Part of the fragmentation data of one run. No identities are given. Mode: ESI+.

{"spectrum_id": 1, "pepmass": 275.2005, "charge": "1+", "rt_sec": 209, "mz": [55.055, 67.055, 69.070, 79.055, 81.070, 83.086, 91.054, 93.070, 95.086, 105.070, 107.086, 109.101, 119.086, 121.101, 131.085, 133.101, 145.101, 147.117, 149.096, 159.116, 161.132, 275.200], "height": [178, 248, 238, 160, 340, 147, 412, 328, 285, 791, 300, 148, 786, 176, 190, 952, 239, 879, 124, 243, 194, 999]}

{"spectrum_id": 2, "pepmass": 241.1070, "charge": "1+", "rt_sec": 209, "mz": [84.960, 117.070, 139.075, 149.060, 149.096, 159.080, 162.067, 163.075, 167.070, 173.059, 177.091, 178.094, 181.050, 191.070, 195.101, 196.105, 205.086, 206.089, 208.883, 209.080, 223.096, 236.879], "height": [68, 130, 67, 59, 262, 72, 90, 195, 260, 190, 965, 68, 51, 490, 999, 91, 776, 69, 102, 151, 89, 52]}

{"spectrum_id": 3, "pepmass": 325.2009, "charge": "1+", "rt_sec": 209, "mz": [55.055, 67.055, 79.055, 81.070, 83.050, 91.054, 93.070, 95.049, 95.086, 97.065, 97.102, 105.070, 107.086, 109.065, 109.101, 119.086, 133.101, 145.101, 151.111, 155.070, 271.169, 289.180], "height": [223, 399, 294, 463, 172, 200, 523, 168, 464, 201, 214, 212, 528, 169, 561, 373, 999, 169, 184, 224, 375, 571]}

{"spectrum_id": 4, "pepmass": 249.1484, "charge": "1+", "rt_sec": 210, "mz": [67.055, 79.055, 81.070, 85.029, 91.055, 93.070, 95.049, 95.086, 107.049, 107.086, 119.086, 121.065, 121.101, 123.044, 137.060, 145.101, 163.112, 173.096, 185.132, 203.143, 207.137, 249.148], "height": [162, 205, 224, 130, 135, 214, 999, 127, 199, 210, 171, 171, 174, 191, 591, 280, 153, 149, 131, 238, 129, 197]}

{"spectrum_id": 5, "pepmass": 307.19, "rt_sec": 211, "mz": [55.055, 57.034, 67.055, 69.034, 79.055, 81.070, 91.055, 93.070, 95.086, 97.101, 107.086, 109.102, 119.085, 121.065, 147.080, 151.075, 159.080, 161.096, 163.075, 177.091, 289.179, 307.189], "height": [133, 360, 235, 173, 132, 332, 139, 241, 260, 162, 248, 169, 183, 273, 135, 999, 138, 135, 161, 225, 405, 238]}

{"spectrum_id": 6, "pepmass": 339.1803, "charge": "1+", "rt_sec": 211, "mz": [67.055, 71.050, 79.055, 81.034, 81.070, 85.065, 93.070, 95.049, 95.086, 107.049, 107.086, 111.044, 113.060, 119.086, 121.101, 131.086, 135.117, 145.101, 153.127, 163.111, 173.096, 191.107], "height": [160, 206, 46, 45, 117, 53, 67, 425, 46, 62, 50, 70, 999, 45, 138, 45, 95, 93, 52, 146, 90, 51]}

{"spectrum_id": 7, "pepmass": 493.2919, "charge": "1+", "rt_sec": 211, "mz": [93.070, 109.101, 114.091, 161.058, 197.058, 237.088, 243.099, 255.099, 256.103, 380.231, 381.240, 445.232, 475.279, 478.269, 479.269, 493.292], "height": [6, 7, 24, 7, 8, 5, 5, 124, 9, 5, 31, 8, 6, 170, 48, 999]}

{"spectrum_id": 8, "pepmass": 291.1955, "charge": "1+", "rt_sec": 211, "mz": [55.055, 57.034, 67.055, 79.055, 81.070, 91.054, 93.070, 95.086, 105.070, 107.086, 109.065, 119.086, 121.101, 131.085, 133.101, 135.080, 145.101, 147.080, 149.096, 161.096, 273.185, 291.194], "height": [302, 284, 389, 427, 515, 289, 457, 450, 391, 365, 498, 495, 266, 369, 327, 692, 513, 295, 478, 407, 445, 999]}

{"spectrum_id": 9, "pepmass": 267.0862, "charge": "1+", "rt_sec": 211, "mz": [160.052, 175.038, 188.046, 191.034, 205.049, 206.057, 207.061, 216.042, 219.028, 220.032, 221.044, 222.016, 223.060, 233.044, 234.052, 237.039, 238.042, 251.055, 252.062, 253.066, 267.086], "height": [24, 29, 103, 54, 61, 180, 23, 64, 304, 28, 96, 31, 144, 21, 33, 999, 93, 56, 395, 44, 957]}

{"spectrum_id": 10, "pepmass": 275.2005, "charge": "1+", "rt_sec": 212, "mz": [55.055, 67.055, 69.070, 79.055, 81.070, 91.055, 93.070, 95.086, 105.070, 107.086, 117.070, 119.086, 121.101, 131.086, 133.101, 145.101, 147.117, 149.096, 159.117, 161.132, 173.133, 275.200], "height": [124, 201, 187, 173, 309, 326, 197, 234, 772, 208, 111, 643, 170, 194, 810, 301, 785, 188, 250, 246, 140, 999]}

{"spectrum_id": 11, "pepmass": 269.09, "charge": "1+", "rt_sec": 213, "mz": [176.043, 188.046, 189.050, 192.037, 206.054, 207.061, 217.045, 219.029, 220.032, 221.032, 222.048, 223.062, 224.063, 225.065, 235.056, 237.039, 238.043, 239.044, 252.060, 253.066, 254.068, 269.091], "height": [32, 34, 88, 59, 68, 131, 65, 60, 295, 61, 105, 28, 146, 30, 29, 177, 999, 257, 63, 369, 101, 265]}

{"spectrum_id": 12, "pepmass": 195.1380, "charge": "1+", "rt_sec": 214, "mz": [67.055, 71.050, 79.055, 81.034, 81.070, 85.029, 90.948, 91.055, 93.070, 95.086, 97.065, 107.086, 117.070, 118.925, 119.086, 131.086, 133.101, 135.117, 149.132, 159.117, 177.127, 195.138], "height": [518, 143, 332, 182, 999, 351, 180, 316, 669, 445, 189, 376, 163, 173, 153, 145, 417, 733, 281, 299, 217, 407]}

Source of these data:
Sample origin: Euphorbiaceae
Mass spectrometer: Q-Exactive Plus
Preparation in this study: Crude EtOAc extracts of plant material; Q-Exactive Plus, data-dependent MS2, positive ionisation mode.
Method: Q-Exactive Plus, ddMS2, positive mode
Extract: ethyl acetate
Material: plant crude extract
Setting: New Caledonia
Dataset: New Caledonian Euphorbiaceae part1
